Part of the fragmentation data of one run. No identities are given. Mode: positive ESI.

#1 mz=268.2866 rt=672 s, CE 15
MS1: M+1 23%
| m/z | rel. int. |
|---|---|
| 50.932 | 22 |
| 64.011 | 13 |
| 69.965 | 14 |
| 77.988 | 20 |
| 79.911 | 29 |
| 82.029 | 13 |
| 122.882 | 26 |
| 129.098 | 25 |
| 137.860 | 21 |
| 139.007 | 23 |
| 161.933 | 13 |
| 181.914 | 26 |
| 188.825 | 17 |
| 189.128 | 14 |
| 194.945 | 20 |
| 201.796 | 20 |
| 206.953 | 17 |
| 208.861 | 16 |
| 209.940 | 13 |
| 210.987 | 20 |
| 217.120 | 13 |
| 218.173 | 22 |
| 227.172 | 17 |
| 230.854 | 15 |
| 231.162 | 21 |
| 242.222 | 15 |
| 245.793 | 14 |
| 268.288 | 100 |

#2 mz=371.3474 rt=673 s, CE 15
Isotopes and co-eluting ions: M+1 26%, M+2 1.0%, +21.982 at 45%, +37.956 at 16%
| m/z | rel. int. |
|---|---|
| 182.066 | 2 |
| 254.274 | 4 |
| 268.287 | 100 |
| 269.287 | 11 |
| 269.292 | 18 |
| 302.946 | 3 |
| 309.133 | 2 |

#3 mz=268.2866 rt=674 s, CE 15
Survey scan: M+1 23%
| m/z | rel. int. |
|---|---|
| 130.144 | 4 |
| 137.133 | 8 |
| 179.105 | 7 |
| 187.121 | 13 |
| 194.179 | 4 |
| 210.211 | 4 |
| 224.115 | 5 |
| 239.109 | 4 |
| 240.255 | 5 |
| 268.288 | 100 |

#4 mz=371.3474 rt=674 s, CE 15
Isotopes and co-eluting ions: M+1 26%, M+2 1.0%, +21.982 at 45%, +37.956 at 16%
| m/z | rel. int. |
|---|---|
| 67.072 | 3 |
| 268.287 | 100 |
| 269.288 | 18 |
| 269.296 | 3 |
| 287.209 | 3 |

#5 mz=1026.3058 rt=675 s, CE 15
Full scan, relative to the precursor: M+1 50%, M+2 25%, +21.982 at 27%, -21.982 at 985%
| m/z | rel. int. |
|---|---|
| 261.151 | 21 |
| 312.074 | 16 |
| 328.979 | 10 |
| 330.082 | 31 |
| 401.970 | 13 |
| 407.290 | 30 |
| 417.274 | 72 |
| 450.036 | 27 |
| 450.044 | 14 |
| 463.388 | 12 |
| 497.356 | 100 |
| 498.362 | 69 |
| 499.368 | 19 |
| 519.338 | 14 |
| 529.991 | 17 |
| 599.298 | 49 |
| 600.312 | 20 |
| 617.309 | 40 |
| 618.312 | 14 |
| 705.053 | 13 |
| 705.721 | 11 |
| 1004.307 | 29 |
| 1004.326 | 23 |
| 1004.343 | 14 |
| 1005.332 | 56 |
| 1021.208 | 11 |
| 1026.292 | 53 |
| 1026.308 | 72 |

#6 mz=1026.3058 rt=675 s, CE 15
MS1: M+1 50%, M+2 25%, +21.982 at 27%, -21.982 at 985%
| m/z | rel. int. |
|---|---|
| 243.138 | 6 |
| 261.154 | 7 |
| 312.066 | 6 |
| 312.074 | 8 |
| 330.075 | 12 |
| 330.082 | 25 |
| 334.056 | 5 |
| 346.129 | 7 |
| 407.283 | 5 |
| 407.293 | 9 |
| 417.273 | 45 |
| 418.274 | 11 |
| 419.291 | 6 |
| 450.038 | 11 |
| 497.356 | 68 |
| 498.362 | 30 |
| 499.378 | 6 |
| 519.328 | 7 |
| 523.371 | 8 |
| 599.299 | 37 |
| 601.303 | 5 |
| 617.311 | 29 |
| 618.318 | 9 |
| 619.309 | 5 |
| 621.636 | 6 |
| 729.452 | 5 |
| 1026.301 | 100 |
| 1026.317 | 41 |

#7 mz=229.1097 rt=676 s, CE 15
| m/z | rel. int. |
|---|---|
| 53.064 | 28 |
| 70.087 | 15 |
| 70.104 | 17 |
| 73.922 | 31 |
| 74.068 | 34 |
| 96.075 | 17 |
| 105.056 | 61 |
| 109.849 | 17 |
| 112.999 | 16 |
| 113.096 | 23 |
| 116.011 | 14 |
| 151.060 | 78 |
| 151.065 | 100 |
| 151.078 | 16 |
| 152.157 | 19 |
| 159.167 | 17 |
| 159.999 | 22 |
| 168.082 | 19 |
| 170.113 | 35 |
| 171.811 | 24 |
| 171.978 | 20 |
| 173.885 | 19 |
| 186.036 | 16 |
| 186.886 | 14 |
| 190.852 | 56 |
| 193.012 | 16 |
| 203.921 | 26 |
| 217.197 | 22 |

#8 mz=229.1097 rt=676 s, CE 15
| m/z | rel. int. |
|---|---|
| 71.955 | 7 |
| 95.069 | 18 |
| 105.058 | 4 |
| 123.068 | 6 |
| 140.958 | 4 |
| 151.063 | 100 |
| 160.984 | 6 |
| 163.819 | 5 |
| 165.994 | 8 |
| 179.987 | 7 |
| 186.126 | 21 |
| 189.125 | 7 |
| 191.912 | 4 |
| 214.876 | 5 |

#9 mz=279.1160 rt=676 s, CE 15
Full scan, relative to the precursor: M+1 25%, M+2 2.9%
| m/z | rel. int. |
|---|---|
| 61.010 | 7 |
| 73.083 | 12 |
| 75.013 | 7 |
| 77.057 | 14 |
| 77.943 | 10 |
| 108.918 | 11 |
| 112.080 | 9 |
| 116.910 | 10 |
| 128.083 | 7 |
| 133.841 | 15 |
| 151.157 | 8 |
| 171.058 | 18 |
| 173.078 | 15 |
| 177.144 | 10 |
| 182.048 | 7 |
| 183.058 | 10 |
| 184.949 | 8 |
| 201.071 | 100 |
| 202.073 | 17 |
| 203.074 | 6 |
| 216.978 | 7 |
| 236.978 | 12 |
| 238.744 | 7 |
| 248.919 | 12 |
| 269.135 | 7 |
| 273.958 | 7 |
| 274.771 | 8 |
| 279.118 | 54 |

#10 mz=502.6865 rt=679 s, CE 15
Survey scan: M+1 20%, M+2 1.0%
| m/z | rel. int. |
|---|---|
| 72.064 | 7 |
| 88.041 | 4 |
| 95.107 | 5 |
| 98.047 | 3 |
| 99.078 | 3 |
| 109.122 | 3 |
| 119.058 | 3 |
| 132.070 | 9 |
| 135.141 | 4 |
| 136.085 | 52 |
| 142.110 | 3 |
| 159.085 | 3 |
| 175.078 | 3 |
| 184.121 | 9 |
| 237.245 | 6 |
| 243.139 | 7 |
| 261.150 | 100 |
| 262.146 | 3 |
| 262.153 | 8 |
| 263.144 | 6 |
| 312.073 | 7 |
| 330.083 | 4 |
| 341.112 | 5 |
| 385.285 | 4 |
| 393.960 | 4 |
| 428.057 | 25 |
| 429.056 | 3 |
| 497.351 | 5 |

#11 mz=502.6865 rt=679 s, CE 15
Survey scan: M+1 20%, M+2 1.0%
| m/z | rel. int. |
|---|---|
| 72.062 | 3 |
| 83.106 | 5 |
| 88.042 | 10 |
| 93.091 | 3 |
| 99.076 | 3 |
| 109.124 | 3 |
| 114.059 | 8 |
| 121.121 | 6 |
| 130.110 | 3 |
| 132.071 | 9 |
| 136.085 | 83 |
| 137.089 | 9 |
| 142.110 | 11 |
| 159.083 | 7 |
| 184.123 | 3 |
| 219.234 | 5 |
| 243.142 | 4 |
| 244.144 | 3 |
| 261.149 | 100 |
| 262.149 | 7 |
| 262.159 | 5 |
| 263.142 | 3 |
| 312.080 | 5 |
| 410.041 | 6 |
| 427.290 | 3 |
| 428.053 | 15 |
| 429.057 | 7 |
| 430.054 | 3 |

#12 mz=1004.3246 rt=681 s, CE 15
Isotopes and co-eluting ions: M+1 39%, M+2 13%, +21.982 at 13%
| m/z | rel. int. |
|---|---|
| 136.085 | 9 |
| 261.150 | 4 |
| 395.291 | 8 |
| 410.046 | 2 |
| 428.055 | 22 |
| 429.059 | 2 |
| 497.356 | 100 |
| 498.359 | 27 |
| 499.350 | 6 |
| 499.366 | 5 |
| 1004.326 | 48 |

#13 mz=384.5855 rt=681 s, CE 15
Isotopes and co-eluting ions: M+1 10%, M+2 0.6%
| m/z | rel. int. |
|---|---|
| 113.121 | 9 |
| 136.066 | 16 |
| 136.084 | 100 |
| 141.090 | 10 |
| 146.121 | 8 |
| 148.979 | 7 |
| 149.096 | 7 |
| 179.933 | 15 |
| 194.973 | 34 |
| 200.078 | 18 |
| 234.277 | 19 |
| 255.261 | 11 |
| 264.226 | 9 |
| 280.950 | 16 |
| 282.271 | 11 |
| 293.172 | 12 |
| 310.209 | 7 |
| 312.074 | 23 |
| 339.849 | 17 |
| 346.348 | 6 |
| 353.258 | 13 |
| 368.366 | 14 |
| 369.102 | 12 |
| 371.115 | 22 |

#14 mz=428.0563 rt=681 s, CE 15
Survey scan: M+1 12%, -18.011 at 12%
| m/z | rel. int. |
|---|---|
| 99.005 | 4 |
| 101.990 | 4 |
| 119.056 | 4 |
| 135.141 | 11 |
| 136.085 | 100 |
| 170.128 | 9 |
| 179.204 | 5 |
| 228.177 | 9 |
| 249.770 | 5 |
| 268.286 | 7 |
| 299.010 | 12 |
| 299.306 | 5 |
| 311.311 | 5 |
| 313.257 | 5 |
| 321.823 | 7 |
| 324.344 | 10 |
| 372.283 | 16 |
| 384.338 | 3 |
| 393.024 | 8 |
| 409.325 | 4 |

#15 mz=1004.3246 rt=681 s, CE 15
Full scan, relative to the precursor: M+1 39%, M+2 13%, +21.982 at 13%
| m/z | rel. int. |
|---|---|
| 136.085 | 10 |
| 159.083 | 2 |
| 261.151 | 5 |
| 395.293 | 9 |
| 410.045 | 3 |
| 428.056 | 22 |
| 429.057 | 2 |
| 497.357 | 100 |
| 498.359 | 31 |
| 499.359 | 9 |
| 595.332 | 2 |
| 1004.325 | 53 |

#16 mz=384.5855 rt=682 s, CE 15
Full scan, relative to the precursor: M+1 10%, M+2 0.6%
| m/z | rel. int. |
|---|---|
| 72.064 | 21 |
| 90.060 | 20 |
| 96.104 | 10 |
| 119.109 | 17 |
| 132.069 | 14 |
| 135.867 | 11 |
| 136.084 | 100 |
| 136.135 | 23 |
| 137.087 | 23 |
| 142.873 | 22 |
| 163.028 | 17 |
| 163.044 | 13 |
| 169.184 | 36 |
| 172.144 | 18 |
| 283.300 | 23 |
| 307.181 | 16 |
| 309.294 | 13 |

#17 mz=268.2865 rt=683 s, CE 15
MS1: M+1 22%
| m/z | rel. int. |
|---|---|
| 53.061 | 13 |
| 54.995 | 13 |
| 64.097 | 14 |
| 86.951 | 45 |
| 88.115 | 22 |
| 89.103 | 12 |
| 91.063 | 19 |
| 92.896 | 36 |
| 105.972 | 17 |
| 106.938 | 24 |
| 112.959 | 19 |
| 113.014 | 20 |
| 113.900 | 17 |
| 132.949 | 41 |
| 136.122 | 16 |
| 153.086 | 18 |
| 168.882 | 17 |
| 223.028 | 34 |
| 227.191 | 13 |
| 232.007 | 13 |
| 237.861 | 15 |
| 240.251 | 19 |
| 244.219 | 15 |
| 253.313 | 13 |
| 257.746 | 30 |
| 262.710 | 15 |
| 264.317 | 21 |
| 268.288 | 100 |

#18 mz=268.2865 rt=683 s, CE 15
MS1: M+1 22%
| m/z | rel. int. |
|---|---|
| 74.000 | 6 |
| 78.043 | 44 |
| 141.143 | 6 |
| 142.947 | 13 |
| 147.903 | 26 |
| 150.083 | 14 |
| 160.012 | 24 |
| 175.019 | 10 |
| 216.090 | 12 |
| 227.757 | 9 |
| 248.766 | 9 |
| 251.842 | 6 |
| 256.278 | 23 |
| 268.289 | 100 |

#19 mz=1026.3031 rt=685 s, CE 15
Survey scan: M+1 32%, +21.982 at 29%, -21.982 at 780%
| m/z | rel. int. |
|---|---|
| 205.047 | 8 |
| 232.960 | 6 |
| 261.150 | 6 |
| 330.081 | 13 |
| 334.050 | 7 |
| 337.132 | 6 |
| 404.285 | 7 |
| 417.265 | 7 |
| 417.276 | 27 |
| 418.281 | 6 |
| 432.029 | 7 |
| 447.501 | 5 |
| 450.036 | 11 |
| 497.352 | 43 |
| 498.357 | 13 |
| 498.366 | 6 |
| 499.372 | 8 |
| 519.333 | 14 |
| 590.455 | 5 |
| 599.300 | 31 |
| 600.311 | 9 |
| 617.300 | 9 |
| 617.312 | 10 |
| 846.059 | 7 |
| 881.528 | 7 |
| 1004.321 | 31 |
| 1009.719 | 6 |
| 1026.301 | 100 |

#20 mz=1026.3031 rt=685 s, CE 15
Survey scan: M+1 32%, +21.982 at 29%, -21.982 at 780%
| m/z | rel. int. |
|---|---|
| 142.106 | 6 |
| 330.083 | 39 |
| 334.053 | 13 |
| 346.979 | 5 |
| 407.290 | 12 |
| 417.271 | 32 |
| 418.279 | 12 |
| 450.038 | 16 |
| 480.101 | 8 |
| 489.228 | 6 |
| 497.286 | 6 |
| 497.358 | 89 |
| 498.360 | 15 |
| 498.436 | 7 |
| 499.353 | 5 |
| 514.776 | 8 |
| 519.335 | 14 |
| 520.333 | 6 |
| 599.295 | 23 |
| 599.310 | 7 |
| 600.303 | 10 |
| 617.311 | 32 |
| 767.637 | 6 |
| 816.908 | 6 |
| 884.609 | 6 |
| 917.264 | 9 |
| 927.661 | 7 |
| 1026.308 | 100 |

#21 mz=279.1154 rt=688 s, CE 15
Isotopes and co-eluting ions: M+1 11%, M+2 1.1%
| m/z | rel. int. |
|---|---|
| 52.913 | 11 |
| 58.018 | 12 |
| 72.088 | 16 |
| 80.079 | 10 |
| 87.072 | 14 |
| 106.901 | 10 |
| 126.941 | 10 |
| 129.095 | 21 |
| 142.144 | 12 |
| 147.068 | 13 |
| 154.101 | 11 |
| 155.108 | 12 |
| 156.091 | 8 |
| 201.066 | 64 |
| 201.072 | 100 |
| 201.205 | 19 |
| 202.075 | 17 |
| 209.938 | 7 |
| 213.886 | 10 |
| 215.832 | 10 |
| 236.924 | 9 |
| 237.227 | 8 |
| 246.212 | 14 |
| 251.199 | 11 |
| 253.187 | 8 |
| 266.791 | 16 |
| 269.894 | 14 |
| 279.116 | 84 |

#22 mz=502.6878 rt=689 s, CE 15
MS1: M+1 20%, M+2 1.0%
| m/z | rel. int. |
|---|---|
| 67.073 | 5 |
| 87.084 | 4 |
| 88.042 | 6 |
| 93.092 | 4 |
| 95.107 | 7 |
| 99.007 | 4 |
| 99.078 | 4 |
| 135.139 | 6 |
| 136.084 | 66 |
| 159.082 | 4 |
| 162.089 | 5 |
| 162.968 | 4 |
| 175.079 | 8 |
| 184.120 | 12 |
| 234.024 | 3 |
| 243.140 | 8 |
| 261.150 | 100 |
| 262.152 | 17 |
| 263.148 | 9 |
| 272.034 | 7 |
| 275.770 | 5 |
| 314.917 | 4 |
| 375.910 | 4 |
| 408.967 | 3 |
| 410.046 | 5 |
| 412.305 | 6 |
| 428.057 | 24 |
| 497.357 | 9 |

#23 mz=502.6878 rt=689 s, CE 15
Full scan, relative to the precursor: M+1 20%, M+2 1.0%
| m/z | rel. int. |
|---|---|
| 79.075 | 7 |
| 88.042 | 5 |
| 95.105 | 4 |
| 119.057 | 5 |
| 130.108 | 5 |
| 132.072 | 8 |
| 135.140 | 4 |
| 136.085 | 66 |
| 137.086 | 4 |
| 142.109 | 9 |
| 149.156 | 5 |
| 159.080 | 6 |
| 159.084 | 6 |
| 184.120 | 5 |
| 243.142 | 8 |
| 261.150 | 100 |
| 262.154 | 8 |
| 263.146 | 13 |
| 312.073 | 13 |
| 313.075 | 4 |
| 330.082 | 7 |
| 334.202 | 4 |
| 395.285 | 5 |
| 410.044 | 11 |
| 428.057 | 26 |
| 429.060 | 4 |
| 447.066 | 4 |
| 497.362 | 6 |

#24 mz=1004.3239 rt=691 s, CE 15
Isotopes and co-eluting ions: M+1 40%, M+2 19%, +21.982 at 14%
| m/z | rel. int. |
|---|---|
| 136.085 | 10 |
| 159.085 | 2 |
| 261.149 | 5 |
| 330.081 | 5 |
| 395.292 | 8 |
| 428.056 | 23 |
| 429.056 | 3 |
| 497.356 | 100 |
| 498.358 | 27 |
| 499.354 | 8 |
| 499.368 | 4 |
| 1004.325 | 49 |

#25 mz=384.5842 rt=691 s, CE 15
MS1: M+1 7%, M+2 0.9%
| m/z | rel. int. |
|---|---|
| 81.091 | 46 |
| 114.062 | 31 |
| 136.085 | 100 |
| 141.143 | 31 |
| 142.111 | 47 |
| 146.114 | 97 |
| 177.018 | 27 |
| 199.170 | 63 |
| 221.229 | 58 |
| 224.142 | 27 |
| 228.782 | 34 |
| 234.891 | 35 |
| 256.316 | 44 |
| 302.223 | 39 |
| 315.069 | 29 |
| 322.701 | 32 |
| 327.769 | 26 |
| 343.882 | 52 |
| 364.174 | 24 |
| 369.259 | 24 |

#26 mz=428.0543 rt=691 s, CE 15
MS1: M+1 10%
| m/z | rel. int. |
|---|---|
| 131.020 | 8 |
| 136.059 | 11 |
| 136.085 | 100 |
| 137.087 | 7 |
| 164.948 | 5 |
| 169.053 | 4 |
| 182.792 | 9 |
| 190.107 | 4 |
| 197.033 | 8 |
| 281.059 | 4 |
| 282.304 | 13 |
| 302.270 | 23 |
| 310.255 | 6 |
| 312.317 | 8 |
| 313.298 | 6 |
| 318.935 | 5 |
| 324.342 | 7 |
| 349.169 | 7 |
| 367.793 | 13 |
| 387.310 | 6 |

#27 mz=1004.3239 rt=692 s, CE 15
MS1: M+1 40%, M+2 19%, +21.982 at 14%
| m/z | rel. int. |
|---|---|
| 136.085 | 9 |
| 159.082 | 3 |
| 261.150 | 6 |
| 395.291 | 13 |
| 396.301 | 2 |
| 397.286 | 3 |
| 428.055 | 26 |
| 429.057 | 2 |
| 497.357 | 100 |
| 498.359 | 27 |
| 499.355 | 9 |
| 499.369 | 6 |
| 500.360 | 3 |
| 595.326 | 3 |
| 1004.325 | 62 |

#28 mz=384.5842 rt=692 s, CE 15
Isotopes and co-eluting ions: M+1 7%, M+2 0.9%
| m/z | rel. int. |
|---|---|
| 72.064 | 22 |
| 113.117 | 27 |
| 135.082 | 46 |
| 136.085 | 100 |
| 159.083 | 17 |
| 225.131 | 35 |
| 242.152 | 66 |
| 244.863 | 21 |
| 261.146 | 19 |
| 263.147 | 20 |
| 267.139 | 33 |
| 269.214 | 45 |
| 295.229 | 29 |
| 307.061 | 39 |
| 347.160 | 34 |
| 369.270 | 24 |

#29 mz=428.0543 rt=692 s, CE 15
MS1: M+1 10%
| m/z | rel. int. |
|---|---|
| 119.021 | 9 |
| 119.058 | 13 |
| 136.085 | 100 |
| 153.089 | 9 |
| 159.076 | 8 |
| 174.162 | 15 |
| 181.059 | 10 |
| 232.142 | 8 |
| 242.250 | 9 |
| 251.979 | 5 |
| 277.099 | 11 |
| 325.352 | 31 |
| 356.234 | 9 |
| 380.745 | 7 |
| 410.353 | 6 |
| 425.310 | 22 |

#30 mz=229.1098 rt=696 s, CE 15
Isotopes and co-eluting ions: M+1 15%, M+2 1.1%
| m/z | rel. int. |
|---|---|
| 59.915 | 16 |
| 71.037 | 19 |
| 71.902 | 10 |
| 77.058 | 20 |
| 78.982 | 19 |
| 81.906 | 16 |
| 94.044 | 9 |
| 96.936 | 16 |
| 106.061 | 9 |
| 111.992 | 11 |
| 122.897 | 14 |
| 122.935 | 10 |
| 123.064 | 13 |
| 123.068 | 17 |
| 128.031 | 18 |
| 131.172 | 23 |
| 151.060 | 100 |
| 151.065 | 37 |
| 161.828 | 30 |
| 164.897 | 11 |
| 169.021 | 10 |
| 172.987 | 26 |
| 185.163 | 17 |
| 187.116 | 17 |
| 192.784 | 17 |
| 197.145 | 11 |
| 213.245 | 16 |
| 223.190 | 17 |

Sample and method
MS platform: Waters SYNAPT G2-S
